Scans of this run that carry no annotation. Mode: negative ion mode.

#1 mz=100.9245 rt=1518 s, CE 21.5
strong (>30%): 100.9246
weak (<5%): 51.9955 82.9767

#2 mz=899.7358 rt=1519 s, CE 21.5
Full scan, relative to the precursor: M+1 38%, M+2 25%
strong (>30%): 899.7346
medium (5-30%): 99.9739
weak (<5%): 83.0209 104.9185 215.2086 255.2324 455.2642 555.2996 811.2286

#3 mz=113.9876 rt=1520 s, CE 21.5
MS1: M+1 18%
strong (>30%): 68.9942 69.9976
medium (5-30%): 113.9876
weak (<5%): 57.0330 59.0487 97.9299

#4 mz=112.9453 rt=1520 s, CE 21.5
strong (>30%): 68.9943
weak (<5%): 69.0438

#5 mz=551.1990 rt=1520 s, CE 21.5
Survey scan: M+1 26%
strong (>30%): 112.9842
medium (5-30%): 68.9943 71.0083
weak (<5%): 71.0126

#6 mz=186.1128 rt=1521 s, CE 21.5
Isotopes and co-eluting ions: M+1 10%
strong (>30%): 125.0959 186.1128
medium (5-30%): 139.8885 142.8972 158.8920
weak (<5%): 97.9132 115.9202 127.8880 141.9044

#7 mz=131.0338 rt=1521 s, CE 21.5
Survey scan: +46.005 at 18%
strong (>30%): 85.0644 87.0436 113.9249 131.0341
medium (5-30%): 59.0123 67.9525 99.9244 116.9439

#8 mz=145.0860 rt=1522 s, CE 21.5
strong (>30%): 100.9322 115.9193
medium (5-30%): 83.0487 99.0800 101.0594 101.9323 116.9194 145.0857
weak (<5%): 99.9243 116.9274

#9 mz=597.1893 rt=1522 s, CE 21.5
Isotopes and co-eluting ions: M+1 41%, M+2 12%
strong (>30%): 115.9194 158.9743
medium (5-30%): 100.9320 112.9842 320.3183
weak (<5%): 54.8960 62.0248 232.9244

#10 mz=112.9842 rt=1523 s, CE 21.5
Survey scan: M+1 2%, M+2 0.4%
strong (>30%): 68.9942
medium (5-30%): 112.9842

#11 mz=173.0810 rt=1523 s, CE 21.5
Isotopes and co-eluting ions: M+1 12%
strong (>30%): 111.0801 173.0810
medium (5-30%): 59.0123 71.0413 127.1117 129.0908 129.8780
weak (<5%): 95.0219 99.9242 112.0834 116.9270 129.0542 145.0347 156.8938

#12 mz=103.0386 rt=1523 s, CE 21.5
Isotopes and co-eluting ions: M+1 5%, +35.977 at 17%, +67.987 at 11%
strong (>30%): 57.0331
medium (5-30%): 59.0124 59.0487 99.9244 103.0386

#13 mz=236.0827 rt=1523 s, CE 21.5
strong (>30%): 176.0244 178.0400
medium (5-30%): 87.9239 91.9302 103.9191 107.9249 135.9928 145.9297 146.9371 174.0085 190.9273 203.9407 204.9396 236.0830

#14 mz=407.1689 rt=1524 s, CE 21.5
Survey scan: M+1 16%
strong (>30%): 112.9843
medium (5-30%): 69.8091 69.8134 97.2655 351.0975
weak (<5%): 55.4182 56.6034 58.3625 80.1606 113.9119 129.6096 216.6734

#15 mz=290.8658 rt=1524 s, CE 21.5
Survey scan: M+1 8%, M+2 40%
strong (>30%): 258.8756
medium (5-30%): 112.9843 164.8885
weak (<5%): 53.0448 109.1144 217.0433 263.9151

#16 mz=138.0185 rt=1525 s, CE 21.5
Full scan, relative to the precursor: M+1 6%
strong (>30%): 138.0184
medium (5-30%): 108.0202
weak (<5%): 80.0866 96.9587 111.0073

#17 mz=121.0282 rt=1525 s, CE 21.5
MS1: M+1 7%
strong (>30%): 121.0282
medium (5-30%): 70.4162 94.0284
weak (<5%): 58.2975 74.1973

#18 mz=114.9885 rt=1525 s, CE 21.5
strong (>30%): 68.9942 99.9243
medium (5-30%): 97.9301 114.9882
weak (<5%): 64.9394 87.9860

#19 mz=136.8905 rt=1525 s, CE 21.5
strong (>30%): 136.8905
medium (5-30%): 71.0088 93.0331 93.0448

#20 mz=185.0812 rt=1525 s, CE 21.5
strong (>30%): 140.8988 141.0910 156.8938 185.0811
medium (5-30%): 125.0957 138.8892
weak (<5%): 97.0648 108.8833 123.0798 168.9234

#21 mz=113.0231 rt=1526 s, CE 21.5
strong (>30%): 68.9942
weak (<5%): 69.7983

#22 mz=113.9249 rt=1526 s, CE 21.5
strong (>30%): 68.9942 69.9976 113.9250
medium (5-30%): 97.9297
weak (<5%): 57.0330 59.0486

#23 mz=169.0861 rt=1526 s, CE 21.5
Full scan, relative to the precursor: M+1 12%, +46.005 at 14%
strong (>30%): 125.0959 169.0860
medium (5-30%): 71.0486 97.0645 123.0798 125.0592
weak (<5%): 55.0173 69.0333 83.0488 150.8150 153.1496

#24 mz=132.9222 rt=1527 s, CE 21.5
strong (>30%): 115.9194
medium (5-30%): 100.9320 132.9221
weak (<5%): 116.9195

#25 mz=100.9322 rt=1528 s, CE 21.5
strong (>30%): 100.9322
weak (<5%): 71.9810 98.1180

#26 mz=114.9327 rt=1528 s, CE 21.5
strong (>30%): 68.9942 99.9243 114.9327
medium (5-30%): 97.9297
weak (<5%): 52.9190 59.0123 69.9976 71.0122 71.0487

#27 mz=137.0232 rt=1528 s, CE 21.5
strong (>30%): 93.0331 137.0233
medium (5-30%): 93.0446 108.0204

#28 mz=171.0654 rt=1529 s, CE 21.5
strong (>30%): 68.9511 127.0752 171.0650
medium (5-30%): 68.9469 99.0804 109.0649 127.1118
weak (<5%): 56.9963 111.0806

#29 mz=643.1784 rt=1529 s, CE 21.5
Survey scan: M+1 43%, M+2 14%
strong (>30%): 115.9194 158.9748
medium (5-30%): 100.9321 336.6839 395.6775 473.9317

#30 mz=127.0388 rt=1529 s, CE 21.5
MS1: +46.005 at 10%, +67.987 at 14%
strong (>30%): 83.0487 127.0385
medium (5-30%): 111.8946

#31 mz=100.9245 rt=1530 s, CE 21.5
strong (>30%): 100.9246
weak (<5%): 57.0334

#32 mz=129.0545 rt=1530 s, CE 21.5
strong (>30%): 85.0278 99.9241 101.0231 129.0536
medium (5-30%): 63.0159

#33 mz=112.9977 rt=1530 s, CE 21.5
strong (>30%): 68.9942

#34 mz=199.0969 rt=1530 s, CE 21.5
strong (>30%): 71.0778 155.1066 156.8939 166.8904 199.0969
medium (5-30%): 61.9868 96.9248 110.9416 111.0803 137.0958 145.9248 152.9149 155.0690 182.8589

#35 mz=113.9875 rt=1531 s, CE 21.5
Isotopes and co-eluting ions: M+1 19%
strong (>30%): 68.9942 69.9976
medium (5-30%): 97.9298 113.9876
weak (<5%): 57.0330 59.0486

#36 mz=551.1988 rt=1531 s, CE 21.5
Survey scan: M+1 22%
strong (>30%): 112.9842
medium (5-30%): 68.9942

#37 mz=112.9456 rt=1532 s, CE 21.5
strong (>30%): 68.9942

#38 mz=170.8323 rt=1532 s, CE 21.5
strong (>30%): 127.0751 170.8322
medium (5-30%): 50.9010 112.9839 126.0992 127.1114
weak (<5%): 74.9326

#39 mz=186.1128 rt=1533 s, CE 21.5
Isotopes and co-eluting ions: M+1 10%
strong (>30%): 68.9889 125.0959 186.1127
medium (5-30%): 142.8972 158.8919
weak (<5%): 126.0999 127.8883 139.8881 141.9035

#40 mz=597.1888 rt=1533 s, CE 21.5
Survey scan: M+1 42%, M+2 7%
strong (>30%): 115.9194 158.9744
medium (5-30%): 69.9813 100.9321 112.9844
weak (<5%): 121.9749 199.8744

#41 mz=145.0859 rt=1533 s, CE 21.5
strong (>30%): 100.9322 115.9193
medium (5-30%): 83.0488 99.0800 99.9242 101.0594 116.9193 145.0856
weak (<5%): 101.9322 116.9269

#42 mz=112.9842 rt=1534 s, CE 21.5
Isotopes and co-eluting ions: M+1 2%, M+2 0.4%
strong (>30%): 68.9942
medium (5-30%): 112.9842

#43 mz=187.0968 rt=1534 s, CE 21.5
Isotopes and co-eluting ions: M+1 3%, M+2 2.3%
strong (>30%): 125.0958 187.0968
medium (5-30%): 142.8970 143.8977 158.8920 159.8928
weak (<5%): 56.9517 82.9994 99.9239 116.9269 126.0993 143.0697 169.0860

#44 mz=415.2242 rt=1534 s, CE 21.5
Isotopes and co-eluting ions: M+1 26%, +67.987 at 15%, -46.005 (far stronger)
strong (>30%): 55.0805 57.0388 104.1163 133.9530 158.9565 282.8463

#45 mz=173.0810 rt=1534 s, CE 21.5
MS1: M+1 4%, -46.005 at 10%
strong (>30%): 111.0801 173.0809
medium (5-30%): 59.0122 129.0908 129.8778
weak (<5%): 100.9320 111.0437 116.9274 123.8996 127.1118 138.1271 138.8886 141.0504 156.8945

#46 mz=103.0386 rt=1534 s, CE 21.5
strong (>30%): 57.0331
medium (5-30%): 59.0486 71.0382 100.9246 103.0385

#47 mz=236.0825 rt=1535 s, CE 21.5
strong (>30%): 103.9188 176.0244 178.0399
medium (5-30%): 87.9237 91.9298 112.9840 135.9922 145.9296 162.8916 174.0089 190.9281 203.9407 204.9399 236.0828

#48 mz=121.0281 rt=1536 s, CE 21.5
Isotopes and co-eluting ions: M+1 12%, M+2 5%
strong (>30%): 121.0282
medium (5-30%): 70.8828
weak (<5%): 75.0679 94.0285

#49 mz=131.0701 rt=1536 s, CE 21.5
strong (>30%): 85.0643 87.0436 99.9243 113.9249 131.0698
medium (5-30%): 66.0734

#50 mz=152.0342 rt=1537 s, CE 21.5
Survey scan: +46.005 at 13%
strong (>30%): 152.0341
medium (5-30%): 91.9298 108.0438
weak (<5%): 120.8382

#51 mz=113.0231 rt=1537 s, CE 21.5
strong (>30%): 68.9942

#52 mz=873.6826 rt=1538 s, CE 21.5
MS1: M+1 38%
strong (>30%): 70.9023
medium (5-30%): 109.9997 111.9230 322.2167 401.7313 700.8826

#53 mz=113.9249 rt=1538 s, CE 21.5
strong (>30%): 68.9942 69.9976 113.9249
weak (<5%): 57.0330 59.0487 97.9297

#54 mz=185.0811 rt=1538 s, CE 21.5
strong (>30%): 71.0747 140.8986 141.0908 156.8937 185.0810
medium (5-30%): 123.0799 125.0959 138.8893 139.8882

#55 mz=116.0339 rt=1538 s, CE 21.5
strong (>30%): 99.9243
medium (5-30%): 73.0279 100.9244
weak (<5%): 116.0340

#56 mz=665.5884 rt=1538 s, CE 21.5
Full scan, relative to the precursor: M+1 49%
strong (>30%): 665.5872
medium (5-30%): 73.9560 621.5975
weak (<5%): 64.8881 368.3056

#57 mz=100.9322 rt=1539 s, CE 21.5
strong (>30%): 99.9243 100.9245 100.9321
medium (5-30%): 100.9444

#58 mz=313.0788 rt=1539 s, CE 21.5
strong (>30%): 75.0072 91.0206
medium (5-30%): 70.9425 255.2332
weak (<5%): 70.9382 92.9999 297.0479

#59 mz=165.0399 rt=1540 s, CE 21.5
strong (>30%): 149.0085 165.0405
medium (5-30%): 121.0282
weak (<5%): 66.0706 93.0333 114.8728 121.0646

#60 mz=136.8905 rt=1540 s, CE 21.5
strong (>30%): 136.8905
medium (5-30%): 93.0331
weak (<5%): 75.9216 93.0443

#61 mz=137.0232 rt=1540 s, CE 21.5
strong (>30%): 93.0333 137.0234
medium (5-30%): 93.0438 108.0199

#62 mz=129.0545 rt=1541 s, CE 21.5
strong (>30%): 85.0278 101.0230
medium (5-30%): 129.0546

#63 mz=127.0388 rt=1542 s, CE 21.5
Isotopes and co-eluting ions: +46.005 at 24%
strong (>30%): 71.1816 71.1870 71.1905 83.0486 127.0385
medium (5-30%): 87.8608 102.0974 119.5468

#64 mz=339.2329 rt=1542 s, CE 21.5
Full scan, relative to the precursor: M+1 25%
strong (>30%): 339.2330
weak (<5%): 163.1114

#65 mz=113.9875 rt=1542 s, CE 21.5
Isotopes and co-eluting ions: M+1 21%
strong (>30%): 68.9942 69.9976
medium (5-30%): 113.9878
weak (<5%): 57.0331 59.0486 97.9299

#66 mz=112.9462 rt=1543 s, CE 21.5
strong (>30%): 68.9943

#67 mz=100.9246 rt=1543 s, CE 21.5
strong (>30%): 99.9244 100.9246 100.9322
medium (5-30%): 100.9444
weak (<5%): 100.9039 101.0228

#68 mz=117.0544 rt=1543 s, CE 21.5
strong (>30%): 99.9243
medium (5-30%): 70.9202 73.0279 100.9246

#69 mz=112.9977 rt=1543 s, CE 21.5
strong (>30%): 68.9943

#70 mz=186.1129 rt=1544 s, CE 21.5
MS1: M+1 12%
strong (>30%): 125.0958 186.1127
medium (5-30%): 142.8968 158.8923
weak (<5%): 72.9678 99.9244 125.0599 127.0747 127.8884 141.9042 143.1055 179.8036

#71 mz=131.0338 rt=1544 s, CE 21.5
strong (>30%): 85.0643 87.0437 113.9251 131.0339
medium (5-30%): 67.0758 99.9242

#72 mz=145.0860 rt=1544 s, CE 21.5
strong (>30%): 100.9322 115.9193
medium (5-30%): 83.0487 99.0800 99.9241 101.0595 116.9194 145.0860
weak (<5%): 101.9322 102.0335 116.9269

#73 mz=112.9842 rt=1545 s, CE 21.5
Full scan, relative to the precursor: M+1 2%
strong (>30%): 68.9942
medium (5-30%): 112.9842

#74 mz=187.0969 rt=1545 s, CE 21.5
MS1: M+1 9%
strong (>30%): 125.0959 187.0969
medium (5-30%): 142.8967 143.8977 158.8923 159.8931
weak (<5%): 59.0123 99.9244 115.9193 116.9268 126.0993 143.0705 143.1068 169.0860

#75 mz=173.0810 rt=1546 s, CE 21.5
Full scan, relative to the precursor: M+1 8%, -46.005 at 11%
strong (>30%): 111.0801 173.0809
medium (5-30%): 59.0123 129.0905 129.8777
weak (<5%): 99.9244 111.0434 116.9279 127.1112 129.0547 139.9588 145.0860 155.8860

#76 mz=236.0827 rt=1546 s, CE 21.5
strong (>30%): 69.0451 176.0243 178.0399
medium (5-30%): 87.9237 91.9300 103.9187 107.9247 135.9926 145.9291 174.0082 203.9402 204.9403 236.0826
weak (<5%): 112.9844

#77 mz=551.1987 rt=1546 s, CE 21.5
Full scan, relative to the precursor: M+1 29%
strong (>30%): 112.9842
medium (5-30%): 68.9941
weak (<5%): 377.7328 498.5788

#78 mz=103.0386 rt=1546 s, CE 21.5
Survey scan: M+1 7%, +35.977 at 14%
strong (>30%): 57.0331 103.0387
medium (5-30%): 59.0123 59.0487 100.9244

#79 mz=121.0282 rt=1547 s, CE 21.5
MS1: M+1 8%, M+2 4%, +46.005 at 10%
strong (>30%): 121.0282
medium (5-30%): 69.9786 94.0285

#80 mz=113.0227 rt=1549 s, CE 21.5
strong (>30%): 68.9942

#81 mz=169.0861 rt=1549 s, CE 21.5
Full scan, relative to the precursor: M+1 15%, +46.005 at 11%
strong (>30%): 125.0959 169.0860
medium (5-30%): 71.0486 97.0643 125.0596
weak (<5%): 69.0331 123.0800 134.8638 141.0918 149.1935

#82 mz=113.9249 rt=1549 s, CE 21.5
strong (>30%): 68.9942 69.9976 113.9249
weak (<5%): 57.0330 59.0486 97.9297

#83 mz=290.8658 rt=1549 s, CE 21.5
strong (>30%): 258.8757
medium (5-30%): 164.8884
weak (<5%): 207.9711

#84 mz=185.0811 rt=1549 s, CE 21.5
strong (>30%): 68.9507 140.8987 141.0910 156.8937 185.0809
medium (5-30%): 125.0961 127.8886 138.8898 139.8885 140.8671
weak (<5%): 63.8974 97.0642 141.0553 141.9037

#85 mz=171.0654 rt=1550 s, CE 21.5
strong (>30%): 68.9880 68.9923 127.0752 171.0653
medium (5-30%): 59.0123 59.9573 109.0644 111.0799 112.9843 124.0206 127.1115 136.1350 168.0621

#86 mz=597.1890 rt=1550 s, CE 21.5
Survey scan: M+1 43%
strong (>30%): 115.9193 158.9744
medium (5-30%): 70.9275 100.9323 112.9842
weak (<5%): 200.7897 238.0665 368.9608 519.4005 528.1617

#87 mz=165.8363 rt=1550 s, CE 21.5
strong (>30%): 165.8364
weak (<5%): 61.9934

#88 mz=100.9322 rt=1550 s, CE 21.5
strong (>30%): 99.9243 100.9245 100.9322
medium (5-30%): 100.9444
weak (<5%): 100.9028 100.9647 101.0224

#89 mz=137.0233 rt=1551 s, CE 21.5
strong (>30%): 93.0331 137.0233
medium (5-30%): 87.0668 108.0202 132.9616

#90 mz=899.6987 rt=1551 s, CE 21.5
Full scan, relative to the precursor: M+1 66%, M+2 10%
strong (>30%): 69.5733
medium (5-30%): 69.5775 97.2661 104.6531 343.7124

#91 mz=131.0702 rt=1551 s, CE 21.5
strong (>30%): 71.0258 85.0645 87.0436 99.9243 113.9249 131.0700
medium (5-30%): 119.1180

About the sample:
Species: Solanum lycopersicum
MS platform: Thermo Q Exactive Plus Orbitrap
Study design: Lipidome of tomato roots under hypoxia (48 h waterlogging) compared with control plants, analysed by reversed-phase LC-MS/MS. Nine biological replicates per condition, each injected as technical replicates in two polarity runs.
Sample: method: C30 reversed phase, negative mode; extract: isopropanol/chloroform/methanol lipid extraction; material: roots; treatment: hypoxia (48 h waterlogging); strain: Moneymaker
Data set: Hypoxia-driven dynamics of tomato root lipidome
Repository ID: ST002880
